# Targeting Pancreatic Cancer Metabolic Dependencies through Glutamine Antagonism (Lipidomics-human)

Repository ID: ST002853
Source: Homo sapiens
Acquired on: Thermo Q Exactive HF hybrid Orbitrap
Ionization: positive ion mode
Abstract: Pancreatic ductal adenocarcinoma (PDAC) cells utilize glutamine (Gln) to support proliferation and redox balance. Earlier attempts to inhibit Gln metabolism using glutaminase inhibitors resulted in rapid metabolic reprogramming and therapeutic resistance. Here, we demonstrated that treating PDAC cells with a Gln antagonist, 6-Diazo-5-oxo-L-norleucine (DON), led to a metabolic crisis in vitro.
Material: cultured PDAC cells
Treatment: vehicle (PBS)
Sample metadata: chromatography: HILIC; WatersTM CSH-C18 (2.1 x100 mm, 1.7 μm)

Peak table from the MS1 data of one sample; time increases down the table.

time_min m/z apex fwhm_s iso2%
19.43 77.7746 2.3e4 15 -
19.45 225.0523 3.5e4 27 -
19.45 250.0509 3.0e4 51 -
19.45 233.0666 2.9e4 22 -
19.48 177.1092 4.9e4 21 -
19.48 212.0404 3.3e4 21 -
19.48 130.0977 2.9e4 38 -
19.48 203.1713 2.8e4 31 -
19.48 154.1239 2.6e4 21 -
19.48 77.7528 2.3e4 25 -
19.52 234.1006 3.6e4 22 -
19.52 121.4843 2.6e4 31 -
19.52 77.7752 2.1e4 33 -
19.55 203.2761 2.7e4 79 -
19.57 128.0709 2.7e4 57 -
19.59 97.9745 2.1e4 117 -
19.64 121.4858 2.3e4 11 -
19.64 144.9508 2.1e4 51 -
19.64 138.9889 1.9e4 69 -
19.69 121.5305 2.5e4 10 -
19.69 77.7532 2.1e4 25 -
19.71 98.0093 2.1e4 19 -
19.71 145.0139 2.0e4 36 -
19.73 252.1631 8.4e4 28 -
19.73 77.7523 2.0e4 17 -
19.80 337.8989 1.2e5 19 -
19.85 342.8544 2.0e4 18 -
19.90 111.0922 1.1e5 36 -
19.90 77.7754 2.1e4 12 -
19.92 121.5282 2.6e4 32 -
19.92 121.5064 2.0e4 78 -
19.94 121.4845 2.5e4 12 -
20.01 121.4833 2.5e4 26 -
20.03 77.7754 1.9e4 11 -
20.06 121.5289 2.5e4 17 -
20.10 77.7753 2.1e4 26 -
20.10 165.9826 1.8e4 69 -
20.17 185.0813 2.9e4 8 -
20.17 121.4831 2.6e4 18 -
20.20 77.7525 2.4e4 8 -
20.24 77.7520 2.1e4 12 -
20.27 121.4824 2.6e4 6 -
20.33 121.5264 2.7e4 8 -
20.33 175.1618 2.5e4 14 -
20.33 77.7747 2.4e4 10 -
20.40 184.1305 1.4e5 23 -
20.40 185.1723 1.2e5 15 -
20.40 121.4836 3.0e4 25 -
20.43 185.0805 7.1e4 8 -
20.43 122.0847 5.8e4 25 -
20.43 187.1315 3.9e4 22 -
20.43 176.1162 3.2e4 23 -
20.43 75.0763 2.5e4 14 -
20.45 185.1729 1.2e5 29 -
20.45 167.1038 7.7e4 25 -
20.45 175.1605 4.2e4 11 -
20.45 212.1509 3.5e4 48 -
20.45 121.5282 3.2e4 22 -
20.45 203.2757 2.7e4 40 -
20.45 98.0093 2.3e4 90 -
20.45 145.0135 2.2e4 26 -
20.45 121.5062 2.1e4 19 -
20.47 207.1093 5.1e4 22 -
20.47 130.0978 3.6e4 32 -
20.49 229.1172 4.4e4 21 -
20.49 175.0764 3.6e4 19 -
20.49 264.1006 3.4e4 21 -
20.52 212.0395 3.5e4 10 -
20.52 203.1714 2.8e4 26 -
20.52 144.9507 2.4e4 10 -
20.52 77.7531 2.3e4 16 -
20.52 70.0660 2.0e4 46 -
20.54 138.1055 1.1e5 23 -
20.54 120.0952 5.1e4 36 -
20.54 158.0926 2.9e4 26 -
20.59 121.4848 3.0e4 12 -
20.61 185.0830 7.9e4 5 -
20.61 77.7752 2.5e4 19 -
20.61 77.7524 2.0e4 30 -
20.63 75.0764 2.5e4 8 -
20.70 77.7758 2.3e4 32 -
20.70 139.0474 2.1e4 90 -
20.72 127.0981 2.4e4 48 -
20.75 112.0874 3.5e4 84 -
20.75 121.5292 2.4e4 18 -
20.75 121.5068 2.2e4 24 -
20.77 136.1030 8.7e4 36 -
20.81 75.0764 2.6e4 26 -
20.81 77.7538 2.2e4 29 -
20.86 77.7761 2.2e4 36 -
20.86 91.0842 2.1e4 54 -
20.96 121.4854 2.6e4 32 -
20.98 77.7770 2.2e4 13 -
21.07 121.5079 2.1e4 37 -
21.12 212.1500 2.9e4 51 -
21.14 121.5292 2.5e4 26 -
21.19 382.0410 2.0e4 50 -
21.21 233.9150 6.6e4 245 -
21.21 279.0932 5.8e4 227 -
21.21 197.0171 2.0e4 66 -
